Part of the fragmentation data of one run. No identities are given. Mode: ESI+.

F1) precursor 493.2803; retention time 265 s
'107.0518','4';
'135.0811','78';
'136.0861','6';
'161.0937','5';
'173.0951','10';
'209.1156','100';
'210.1212','13';
'325.1916','4'

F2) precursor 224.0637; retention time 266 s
'97.0925','10';
'98.0029','12';
'107.0513','10';
'149.0233','69';
'150.0353','9';
'166.9842','10';
'167.9961','16';
'169.0332','38';
'169.0593','9';
'177.1013','15';
'190.0158','9';
'190.9698','11';
'191.0012','60';
'191.9911','12';
'207.0305','100';
'207.1052','10';
'208.0304','10';
'209.0105','99';
'210.0077','31';
'211.0102','12';
'212.9649','9';
'215.9808','12'

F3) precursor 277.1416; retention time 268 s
'117.0728','4';
'173.0565','6';
'201.0455','24';
'219.0569','100';
'220.0614','5'

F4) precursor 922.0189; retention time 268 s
'119.0772','66';
'183.1389','69';
'226.1165','60';
'231.1177','62';
'241.0662','89';
'242.1441','62';
'253.0190','58';
'301.0786','100';
'313.1660','69';
'332.2127','59';
'344.1374','79';
'366.2425','66';
'408.2729','69';
'420.0998','76';
'420.9311','67';
'475.0990','62';
'480.3040','61';
'561.4175','68';
'593.0467','61';
'623.0279','62';
'629.1198','59';
'920.2580','65'

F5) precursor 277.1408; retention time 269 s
'173.0536','6';
'201.0439','20';
'219.0560','100';
'220.0603','5'

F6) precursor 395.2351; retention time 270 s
'96.0915','43';
'105.0131','44';
'153.0692','55';
'158.1509','59';
'159.0451','46';
'159.1000','44';
'163.0355','47';
'175.1043','49';
'215.0684','43';
'215.1331','72';
'219.0784','52';
'229.0527','56';
'233.0076','50';
'259.2723','58';
'260.1757','50';
'277.1318','44';
'289.0857','58';
'308.1063','47';
'357.0189','55';
'363.1339','74';
'379.3165','65';
'393.2317','100'

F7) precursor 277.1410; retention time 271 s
'201.0463','22';
'219.0577','100';
'220.0594','7';
'277.1376','7'

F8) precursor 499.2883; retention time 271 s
'99.0487','7';
'158.1529','7';
'168.0766','7';
'173.0967','15';
'191.1440','7';
'209.0161','7';
'211.1760','7';
'213.1388','7';
'221.1199','7';
'275.0879','9';
'277.0930','10';
'277.1468','10';
'317.0629','7';
'333.0258','7';
'333.0633','9';
'362.0382','7';
'365.1306','9';
'390.0507','7';
'402.0356','7';
'419.7091','12';
'425.1312','9';
'499.2870','100'

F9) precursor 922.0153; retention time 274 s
'111.0787','6';
'133.0702','5';
'168.0571','6';
'212.1096','6';
'223.0611','6';
'247.9381','6';
'297.0540','7';
'301.0863','12';
'319.1002','5';
'326.1492','7';
'371.2878','5';
'374.1606','5';
'381.1885','6';
'413.2101','6';
'418.1897','6';
'425.2513','6';
'543.0390','5';
'555.1735','6';
'569.0371','5';
'677.9731','6';
'794.4238','6';
'922.0086','100'

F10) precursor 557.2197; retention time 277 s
'195.0616','46';
'196.0607','9';
'213.0744','36';
'214.0758','5';
'281.0987','100';
'282.1045','16';
'283.1075','5';
'299.1094','66';
'300.1088','9';
'367.1348','66';
'368.1357','10';
'385.1461','36';
'453.1742','24';
'471.1863','20';
'472.1903','6';
'557.2169','66'

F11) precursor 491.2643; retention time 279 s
'107.0495','8';
'115.0779','12';
'133.0654','10';
'135.0809','100';
'136.0863','9';
'161.0965','6';
'171.1029','9';
'173.0976','39';
'174.1037','8';
'191.1071','9';
'209.1164','56';
'210.1247','8';
'277.1419','4'

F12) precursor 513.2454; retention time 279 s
'105.0717','4';
'107.0853','5';
'126.0974','5';
'131.0456','4';
'149.0170','7';
'154.0850','4';
'155.0164','6';
'167.0754','5';
'170.1181','5';
'199.0115','6';
'211.1316','4';
'218.0123','5';
'259.0267','4';
'277.0507','4';
'277.1394','9';
'289.1487','5';
'297.1122','4';
'386.2206','4';
'398.0791','5';
'405.0598','5';
'511.2950','19';
'513.2426','100'

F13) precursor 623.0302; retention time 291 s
'287.9503','4';
'289.9405','5';
'291.9370','6';
'329.9588','5';
'331.9572','12';
'333.9506','5';
'351.9579','9';
'353.9547','5';
'393.9710','24';
'413.9757','14';
'415.9697','13';
'455.9899','18';
'457.9798','6';
'475.9934','22';
'477.9912','38';
'478.9858','5';
'540.0062','100';
'541.0109','11';
'558.0164','30';
'623.0348','91'

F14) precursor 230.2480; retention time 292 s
'100.0757','1';
'117.0485','2';
'124.0910','1';
'125.0403','1';
'125.0936','1';
'129.0681','1';
'133.1083','1';
'142.0651','1';
'149.0762','1';
'150.0720','2';
'151.0380','2';
'167.0791','1';
'174.1347','1';
'197.1010','1';
'204.1787','1';
'212.0912','1';
'212.2361','21';
'213.2365','5';
'230.2462','100'

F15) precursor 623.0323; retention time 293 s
'289.9391','6';
'290.9256','5';
'331.9532','11';
'333.9497','5';
'351.9569','7';
'353.9545','4';
'393.9699','22';
'395.9672','4';
'413.9732','14';
'415.9717','13';
'455.9836','20';
'457.9838','6';
'475.9927','23';
'477.9879','38';
'478.9869','5';
'540.0033','100';
'541.0052','12';
'558.0159','32';
'559.0178','4';
'623.0291','98'

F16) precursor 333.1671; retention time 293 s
'99.9885','6';
'109.1056','9';
'153.0908','7';
'163.1446','6';
'172.1147','6';
'176.0406','7';
'178.0975','9';
'191.0098','8';
'193.0240','6';
'202.0301','10';
'202.1002','6';
'204.9969','9';
'229.1259','7';
'231.0926','8';
'257.1477','8';
'259.0941','78';
'260.0974','16';
'262.0951','6';
'281.0534','7';
'283.0849','12';
'315.1542','8';
'333.1623','100'

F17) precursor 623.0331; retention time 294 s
'269.9374','4';
'287.9454','5';
'289.9424','8';
'290.9261','5';
'329.9559','4';
'331.9529','13';
'351.9583','9';
'353.9544','6';
'373.9624','4';
'393.9687','23';
'395.9634','5';
'413.9753','17';
'415.9728','13';
'455.9838','22';
'457.9781','7';
'475.9934','25';
'477.9879','41';
'478.9864','5';
'540.0047','100';
'541.0067','12';
'558.0159','34';
'623.0313','98'

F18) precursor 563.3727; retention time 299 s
'157.1128','3';
'163.0309','4';
'189.1086','5';
'201.1598','3';
'234.9900','4';
'255.0952','3';
'272.2678','3';
'283.1470','3';
'284.1599','3';
'325.0250','3';
'329.2050','4';
'333.1669','10';
'333.1877','10';
'346.1480','3';
'436.1014','3';
'444.9660','3';
'447.0561','4';
'457.3206','3';
'477.0584','3';
'494.8772','3';
'505.0118','3';
'563.3688','100'

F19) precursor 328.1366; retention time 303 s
'98.9896','13';
'125.0902','6';
'142.0897','5';
'158.1040','5';
'163.0330','100';
'164.0395','55';
'165.0479','9';
'171.0123','10';
'171.1140','5';
'174.1275','24';
'175.1370','5';
'209.1242','9';
'229.1460','5';
'229.1655','4';
'239.1102','30';
'261.1542','5';
'263.1682','5';
'276.1754','5';
'285.2828','9';
'315.1870','18';
'316.1874','6';
'328.1400','7'

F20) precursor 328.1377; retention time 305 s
'98.9787','9';
'107.0904','11';
'123.1147','9';
'144.0847','15';
'158.1016','18';
'160.1108','11';
'163.0347','100';
'164.0407','65';
'165.0396','10';
'166.0417','9';
'174.1242','12';
'191.1135','11';
'239.1092','49';
'263.1592','13';
'275.1978','10';
'276.1693','9';
'278.1898','8';
'285.2781','16';
'291.1775','9';
'293.2156','9';
'315.1848','38';
'316.1932','10'

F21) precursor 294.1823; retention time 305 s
'163.0776','11';
'177.0915','16';
'187.1505','15';
'191.1066','16';
'202.1038','9';
'203.1094','17';
'205.0849','25';
'205.1613','23';
'209.1174','16';
'219.1048','17';
'219.1377','20';
'233.1248','11';
'233.1553','19';
'234.1305','11';
'235.1113','9';
'235.1531','8';
'237.1165','11';
'261.1513','100';
'262.1551','31';
'263.1662','9';
'276.1749','32';
'294.1861','10'

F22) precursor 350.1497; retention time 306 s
'132.0728','6';
'136.0240','6';
'158.0977','9';
'163.0326','45';
'164.0418','21';
'165.0493','100';
'166.0531','8';
'167.0445','10';
'171.1010','6';
'172.1092','15';
'174.1268','24';
'202.1079','6';
'233.1116','5';
'254.1428','6';
'291.2038','8';
'292.1319','5';
'315.1906','6';
'329.2011','13';
'330.2013','7';
'331.2117','7';
'336.1565','6';
'345.2313','13'

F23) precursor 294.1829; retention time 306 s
'161.0962','5';
'163.1546','7';
'175.1102','6';
'177.0936','11';
'181.0547','6';
'191.1074','13';
'202.1062','13';
'205.0821','10';
'205.1202','6';
'205.1625','12';
'209.1178','5';
'217.1576','5';
'219.1023','22';
'219.1412','7';
'220.1086','7';
'233.1510','10';
'237.1074','7';
'261.1478','100';
'262.1516','15';
'276.1697','17';
'277.1812','5';
'279.1568','5'

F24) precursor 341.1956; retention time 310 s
'107.0525','74';
'121.0733','6';
'147.0815','7';
'149.0616','52';
'150.0670','7';
'159.0818','5';
'161.0813','5';
'161.0970','10';
'163.1121','100';
'164.0433','5';
'165.0896','7';
'173.0973','10';
'205.1255','10';
'211.0949','6';
'267.1204','18';
'268.1286','5';
'312.1394','6';
'323.2322','7';
'324.2871','8';
'325.2639','5';
'331.2218','5';
'339.2592','5'

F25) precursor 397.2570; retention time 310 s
'107.0521','16';
'149.0603','38';
'150.0575','4';
'161.0868','9';
'163.1108','33';
'205.1230','6';
'219.1743','46';
'220.1768','4';
'267.1232','100';
'268.1219','8';
'285.1269','7';
'323.1859','14';
'379.3116','18'

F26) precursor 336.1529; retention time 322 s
'99.9871','8';
'102.0918','9';
'158.0956','27';
'163.0336','100';
'164.0392','39';
'165.0255','13';
'165.0491','87';
'166.0474','11';
'167.0501','8';
'171.1028','9';
'172.1107','31';
'174.1298','22';
'184.1161','8';
'220.1107','13';
'247.1293','9';
'254.1352','22';
'279.1918','9';
'315.1851','15';
'317.1753','28';
'329.2014','59';
'330.2089','35';
'331.2216','14'

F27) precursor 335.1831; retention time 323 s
'131.0641','7';
'136.0246','10';
'158.0991','39';
'163.0343','100';
'164.0417','32';
'165.0494','56';
'165.1030','18';
'171.1116','7';
'172.1091','27';
'205.0778','8';
'220.1001','12';
'239.1081','12';
'247.1269','11';
'283.1110','9';
'315.1850','19';
'316.1884','8';
'317.1424','7';
'317.1706','20';
'329.2035','48';
'330.1950','15';
'331.2172','20';
'335.1790','61'

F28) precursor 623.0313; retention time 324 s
'269.9387','4';
'287.9475','5';
'289.9439','6';
'331.9535','12';
'351.9616','10';
'353.9574','5';
'393.9714','23';
'395.9673','4';
'413.9788','16';
'415.9738','14';
'455.9894','18';
'457.9859','7';
'475.9955','21';
'477.9905','37';
'478.9915','5';
'540.0084','100';
'541.0095','11';
'558.0193','33';
'559.0210','5';
'623.0345','92'

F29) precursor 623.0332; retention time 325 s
'269.9351','5';
'287.9469','5';
'289.9417','9';
'290.9261','5';
'311.9453','4';
'331.9516','13';
'351.9573','8';
'353.9555','6';
'393.9694','23';
'395.9634','5';
'413.9771','16';
'415.9715','15';
'455.9857','21';
'457.9826','9';
'475.9926','27';
'477.9888','40';
'478.9829','5';
'540.0054','100';
'541.0068','12';
'558.0159','37';
'623.0303','88'

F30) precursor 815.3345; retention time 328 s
'195.0617','10';
'196.0678','6';
'281.1002','34';
'282.1034','6';
'299.1059','6';
'367.1404','40';
'368.1386','8';
'385.1458','13';
'453.1742','39';
'454.1791','8';
'471.1875','21';
'539.2140','24';
'540.2117','9';
'557.2200','12';
'625.2513','14';
'626.2595','5';
'643.2513','12';
'644.2753','4';
'711.2941','11';
'729.2722','5';
'730.3135','4';
'815.3428','100'

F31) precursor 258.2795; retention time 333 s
'95.0873','4';
'99.0479','4';
'103.0599','3';
'105.0375','3';
'125.0960','3';
'130.0683','2';
'135.0336','3';
'136.9801','3';
'139.1187','3';
'141.0658','3';
'147.0454','3';
'148.0843','3';
'149.0458','5';
'173.1365','3';
'180.0121','3';
'189.0727','4';
'198.1582','3';
'201.1414','3';
'214.1241','3';
'240.2655','23';
'241.2664','5';
'258.2777','100'

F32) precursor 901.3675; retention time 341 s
'195.0641','7';
'281.0942','16';
'299.1013','10';
'367.1325','33';
'368.1390','11';
'385.1522','9';
'453.1657','36';
'454.1829','11';
'471.1812','18';
'472.1821','7';
'539.2180','18';
'540.2123','7';
'557.2159','21';
'585.1344','7';
'625.2518','18';
'626.2528','11';
'643.2482','16';
'644.2583','12';
'711.2691','11';
'729.2902','9';
'797.3090','7';
'901.3741','100'

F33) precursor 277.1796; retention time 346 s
'107.0886','6';
'119.0522','9';
'147.0446','100';
'148.0496','16';
'163.1370','5';
'165.0568','19';
'196.0598','15';
'203.1059','22';
'219.1734','32'

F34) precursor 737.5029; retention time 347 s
'153.0886','2';
'184.0729','5';
'188.1398','1';
'212.1723','2';
'228.1233','2';
'247.1236','2';
'247.2551','2';
'309.2234','1';
'377.1932','2';
'413.2063','2';
'419.2223','2';
'427.2059','2';
'434.2511','2';
'436.1686','2';
'439.1400','1';
'454.2285','2';
'613.0193','2';
'622.0325','2';
'715.0393','2';
'735.0511','2';
'735.5043','3';
'737.5055','100'

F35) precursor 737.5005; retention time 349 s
'134.0951','4';
'137.0076','4';
'163.1512','3';
'179.0684','4';
'181.0943','4';
'184.0748','5';
'254.0882','5';
'255.1590','3';
'267.1898','4';
'273.1789','5';
'364.0022','4';
'368.2556','5';
'370.2665','4';
'391.2290','4';
'407.3104','6';
'421.2871','4';
'437.1936','4';
'441.2615','5';
'507.0803','4';
'663.0369','4';
'735.4706','5';
'737.4959','100'

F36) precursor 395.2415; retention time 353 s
'100.1132','7';
'105.0365','7';
'111.0478','7';
'127.0568','5';
'128.0840','6';
'155.0583','10';
'180.0794','6';
'186.0435','6';
'223.0921','6';
'223.9412','6';
'227.1152','5';
'233.2249','7';
'259.2095','6';
'271.0862','6';
'277.0774','6';
'321.3198','9';
'364.0420','6';
'369.0716','7';
'369.1252','6';
'379.3137','100';
'380.3130','16';
'393.2514','7'

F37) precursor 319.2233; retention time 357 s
'95.0902','8';
'135.0895','6';
'137.1006','7';
'151.1001','7';
'163.0648','7';
'173.1076','7';
'192.9933','8';
'215.0955','8';
'219.1562','7';
'242.1254','6';
'252.0304','8';
'259.1249','7';
'259.1463','7';
'260.1741','6';
'261.1076','7';
'273.1977','6';
'273.2411','6';
'303.2243','6';
'316.9932','7';
'317.2092','7';
'317.2602','8';
'319.2276','100'

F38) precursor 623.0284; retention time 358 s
'125.9916','5';
'287.9457','5';
'289.9419','8';
'290.9259','6';
'291.9380','6';
'331.9493','14';
'351.9569','9';
'353.9535','5';
'393.9675','23';
'395.9662','5';
'413.9733','15';
'415.9656','13';
'455.9879','24';
'457.9828','7';
'475.9916','22';
'477.9883','39';
'478.9817','5';
'540.0059','100';
'541.0073','11';
'558.0164','32';
'559.0226','4';
'623.0319','90'

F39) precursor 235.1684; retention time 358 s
'107.0526','9';
'122.1039','6';
'123.0465','37';
'124.0417','6';
'126.1296','5';
'133.1002','8';
'135.0851','7';
'137.1034','7';
'149.0925','8';
'155.0706','6';
'160.0447','7';
'166.1016','5';
'167.0212','6';
'179.1049','100';
'180.1132','22';
'193.1299','7';
'207.0918','6';
'219.1130','6';
'219.1406','17';
'220.1111','6';
'233.1331','7';
'233.1642','9'

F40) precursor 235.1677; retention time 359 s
'123.0448','8';
'163.0708','4';
'179.1045','100';
'180.1049','19';
'219.1335','6';
'235.1655','84'

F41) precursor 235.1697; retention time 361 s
'123.0376','7';
'163.0724','7';
'179.1060','100';
'180.1112','13';
'219.1350','4'

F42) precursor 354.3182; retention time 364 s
'99.0638','55';
'101.0426','22';
'107.0885','22';
'109.1040','44';
'111.0650','44';
'113.0783','25';
'115.0590','25';
'117.0751','100';
'118.0738','27';
'131.0891','70';
'135.0833','23';
'151.1498','27';
'157.1089','28';
'171.1257','23';
'174.1087','22';
'175.1127','32';
'247.1712','24';
'249.2327','22';
'299.1288','24';
'313.2819','41';
'331.3059','24';
'351.1667','23'

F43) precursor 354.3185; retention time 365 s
'97.0432','17';
'99.0645','38';
'107.0884','13';
'109.0676','13';
'109.0972','21';
'111.1211','12';
'115.0604','14';
'117.0750','100';
'124.1156','17';
'131.0889','55';
'145.0549','12';
'149.0593','11';
'149.0948','19';
'171.1154','11';
'177.1655','16';
'205.0789','12';
'208.2017','12';
'245.1224','12';
'273.1786','12';
'296.2901','19';
'313.2963','36';
'338.3770','12'

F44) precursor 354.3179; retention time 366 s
'95.0358','19';
'95.0491','16';
'99.0595','28';
'107.0537','25';
'112.1199','17';
'113.0802','19';
'117.0742','60';
'118.0784','27';
'121.1026','38';
'123.1187','26';
'131.0903','100';
'136.0876','29';
'149.0986','34';
'163.0333','21';
'165.0483','26';
'174.1250','21';
'182.1145','20';
'189.1691','24';
'201.1750','16';
'296.2889','21';
'313.2867','33';
'325.3402','16'

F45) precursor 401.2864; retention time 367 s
'101.0457','4';
'104.0622','4';
'133.9802','3';
'135.0781','4';
'137.0960','5';
'141.0709','4';
'143.0149','6';
'163.0335','7';
'175.0768','4';
'198.1418','4';
'202.1045','4';
'208.1779','4';
'213.0926','5';
'219.1837','5';
'247.0147','5';
'248.0681','4';
'265.1770','3';
'268.2894','4';
'296.2894','13';
'381.3176','5';
'382.3093','4';
'401.2854','100'

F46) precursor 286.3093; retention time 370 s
'106.0771','6';
'133.0809','9';
'137.0110','7';
'139.0751','5';
'155.0172','11';
'163.0318','8';
'165.0357','6';
'171.0146','31';
'172.1185','5';
'181.1007','9';
'184.1796','5';
'185.0471','8';
'191.0453','5';
'193.1031','7';
'214.1016','5';
'226.1048','6';
'230.1144','5';
'240.2329','5';
'268.3046','21';
'277.0798','7';
'279.8871','6';
'286.3082','100'

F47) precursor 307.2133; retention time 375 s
'103.0610','8';
'109.1037','6';
'115.0739','6';
'121.0177','20';
'121.1029','8';
'123.0792','6';
'133.1072','7';
'137.0164','10';
'137.1357','12';
'149.1349','8';
'153.0056','10';
'155.0187','32';
'171.0152','100';
'172.0130','8';
'179.0838','6';
'189.1587','7';
'210.1404','7';
'223.1102','6';
'250.1339','6';
'276.1787','6';
'305.2094','10';
'305.2830','29'

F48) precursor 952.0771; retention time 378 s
'270.1454','12';
'282.1678','9';
'354.1920','7';
'355.1993','29';
'356.1953','16';
'372.2248','14';
'395.2568','8';
'440.2566','34';
'441.2422','15';
'484.3200','7';
'523.3445','13';
'644.0185','10';
'653.3623','29';
'654.3613','12';
'738.4025','32';
'739.4300','24';
'766.4046','16';
'766.4855','100';
'767.4637','45';
'768.4690','25';
'851.4867','15';
'852.4930','10'

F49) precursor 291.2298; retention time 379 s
'121.0167','6';
'123.1190','5';
'133.0662','6';
'138.0114','6';
'140.1458','5';
'149.0193','11';
'153.0046','5';
'155.0194','29';
'156.0210','7';
'157.0014','4';
'157.0185','7';
'163.0340','7';
'165.0533','4';
'171.0143','100';
'172.0118','30';
'173.0118','14';
'173.0425','5';
'174.0148','5';
'201.0947','5';
'227.0299','6';
'261.1392','5';
'291.2276','35'

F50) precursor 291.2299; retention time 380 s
'95.0862','8';
'105.0788','7';
'117.0746','8';
'121.0165','7';
'137.0078','7';
'138.0121','7';
'149.0265','10';
'155.0197','32';
'157.0048','9';
'160.1062','6';
'163.0359','9';
'164.0382','7';
'171.0179','100';
'172.0152','14';
'172.9939','11';
'173.0148','19';
'175.0208','7';
'202.0733','7';
'211.0278','9';
'225.0447','8';
'227.0263','10';
'291.2293','79'

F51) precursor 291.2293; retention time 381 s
'121.0178','6';
'137.0068','8';
'137.1010','8';
'148.1166','4';
'153.0058','12';
'155.0210','34';
'157.0161','13';
'161.1274','5';
'171.0160','100';
'172.0160','7';
'172.9923','6';
'173.0173','16';
'174.9944','4';
'190.0154','4';
'202.1102','5';
'203.0892','6';
'203.1778','4';
'225.0393','6';
'245.0172','4';
'271.2003','4'

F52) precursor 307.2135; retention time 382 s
'121.0150','11';
'130.0801','6';
'137.0101','14';
'137.1441','5';
'139.0256','19';
'143.0890','5';
'149.0267','5';
'153.0022','7';
'155.0211','26';
'156.0184','8';
'161.1097','6';
'170.9851','5';
'171.0145','100';
'172.0151','12';
'173.0165','7';
'173.0923','6';
'209.1306','6';
'221.1138','7';
'227.1743','6';
'239.1198','8';
'268.3041','6';
'305.2877','22'

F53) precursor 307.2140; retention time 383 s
'95.0906','9';
'104.9882','6';
'112.0825','7';
'121.1002','6';
'123.1092','6';
'145.0459','5';
'147.1259','6';
'149.0234','6';
'153.0019','6';
'155.0199','21';
'156.0639','7';
'158.0949','5';
'162.1001','5';
'171.0144','100';
'172.0117','8';
'173.0025','8';
'201.0623','7';
'223.1308','15';
'224.1259','8';
'239.1213','6';
'289.0471','6';
'305.2856','15'

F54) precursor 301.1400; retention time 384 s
'95.0822','7';
'96.0862','6';
'107.0551','7';
'121.0986','6';
'131.0908','7';
'145.0720','7';
'158.1055','8';
'159.1156','7';
'160.9959','7';
'171.0071','9';
'179.1095','9';
'189.0278','9';
'217.1061','7';
'227.0464','7';
'245.0775','18';
'246.0913','10';
'266.9987','9';
'275.1639','10';
'282.1440','7';
'299.0644','7';
'299.3474','8';
'301.1378','100'

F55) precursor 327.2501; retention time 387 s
'161.0974','38';
'162.0982','6';
'163.0293','4';
'171.0157','8';
'310.3084','100';
'311.3144','29';
'312.3227','5';
'327.2491','80'

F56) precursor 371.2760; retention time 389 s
'95.0896','5';
'119.0867','5';
'136.0431','5';
'142.0800','5';
'168.9975','5';
'171.0176','5';
'175.1501','6';
'181.1130','5';
'186.9978','4';
'225.0369','6';
'256.1138','5';
'267.9951','6';
'269.0055','8';
'283.2620','100';
'284.2538','18';
'285.0058','25';
'286.0081','10';
'299.0661','7';
'303.0244','5';
'310.3107','30';
'369.2315','8';
'371.2729','67'

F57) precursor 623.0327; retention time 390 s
'269.9369','4';
'287.9476','6';
'289.9425','7';
'329.9555','4';
'331.9522','13';
'351.9593','10';
'352.9426','4';
'353.9525','4';
'373.9645','4';
'393.9705','24';
'395.9641','5';
'413.9768','14';
'415.9723','14';
'455.9886','21';
'457.9805','7';
'475.9955','26';
'477.9903','39';
'478.9899','5';
'540.0068','100';
'541.0101','13';
'558.0177','34';
'623.0352','93'

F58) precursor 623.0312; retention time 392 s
'269.9362','5';
'287.9481','6';
'289.9435','8';
'290.9269','5';
'329.9563','4';
'331.9556','12';
'351.9587','9';
'353.9544','5';
'373.9636','4';
'393.9707','25';
'413.9767','16';
'415.9723','15';
'455.9869','21';
'457.9831','8';
'475.9941','25';
'477.9890','41';
'478.9857','5';
'540.0063','100';
'541.0090','13';
'558.0157','33';
'559.0212','4';
'623.0319','95'

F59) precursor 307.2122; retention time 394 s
'112.1251','5';
'121.0173','8';
'135.1216','11';
'137.0176','6';
'147.1122','5';
'149.0279','10';
'151.0775','5';
'155.0204','29';
'157.0191','5';
'163.1161','6';
'171.0147','100';
'172.0178','18';
'188.9938','6';
'189.0255','6';
'194.0282','9';
'206.0809','5';
'213.2395','6';
'223.1198','6';
'225.1191','6';
'239.1060','10';
'305.2466','7';
'305.2958','8'

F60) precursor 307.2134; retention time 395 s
'97.0645','10';
'101.0517','6';
'121.0854','5';
'125.0905','6';
'135.1190','6';
'137.0042','5';
'149.1389','6';
'155.0194','32';
'156.0277','13';
'157.0105','6';
'171.0140','100';
'172.0137','8';
'173.0049','21';
'189.0286','7';
'215.1600','7';
'223.1175','7';
'224.1142','11';
'224.2019','7';
'252.0836','6';
'305.1689','8';
'305.2602','9';
'305.2879','11'

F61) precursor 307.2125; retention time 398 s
'121.0167','11';
'137.0098','7';
'153.0036','4';
'155.0206','12';
'156.0201','8';
'171.0149','100';
'172.0134','11';
'173.0093','4';
'209.1936','5';
'223.1179','8';
'268.3110','4';
'304.3000','5';
'305.3030','20';
'307.2148','4'

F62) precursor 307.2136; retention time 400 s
'110.0532','5';
'121.0173','14';
'122.0151','4';
'125.0968','5';
'135.1176','4';
'139.0262','6';
'149.1306','4';
'153.0059','4';
'155.0202','18';
'156.0223','12';
'157.0000','6';
'161.1337','5';
'171.0153','100';
'173.0113','14';
'174.1325','5';
'189.0254','8';
'191.0047','4';
'239.1154','9';
'240.1151','6';
'289.1610','7';
'305.2479','5';
'305.2979','30'

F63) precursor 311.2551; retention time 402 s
'100.0787','11';
'101.0623','8';
'111.1250','8';
'113.0973','6';
'145.1017','9';
'147.0816','8';
'149.1322','10';
'157.0126','8';
'161.1324','7';
'173.0117','15';
'191.1787','7';
'203.1701','7';
'224.0698','8';
'239.0959','17';
'240.0966','10';
'257.2243','8';
'293.2779','8';
'296.1574','7';
'296.3295','14';
'309.2612','7';
'309.3253','10';
'311.2578','100'

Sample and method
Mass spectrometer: maXis
Method: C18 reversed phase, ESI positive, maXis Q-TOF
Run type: blank
Data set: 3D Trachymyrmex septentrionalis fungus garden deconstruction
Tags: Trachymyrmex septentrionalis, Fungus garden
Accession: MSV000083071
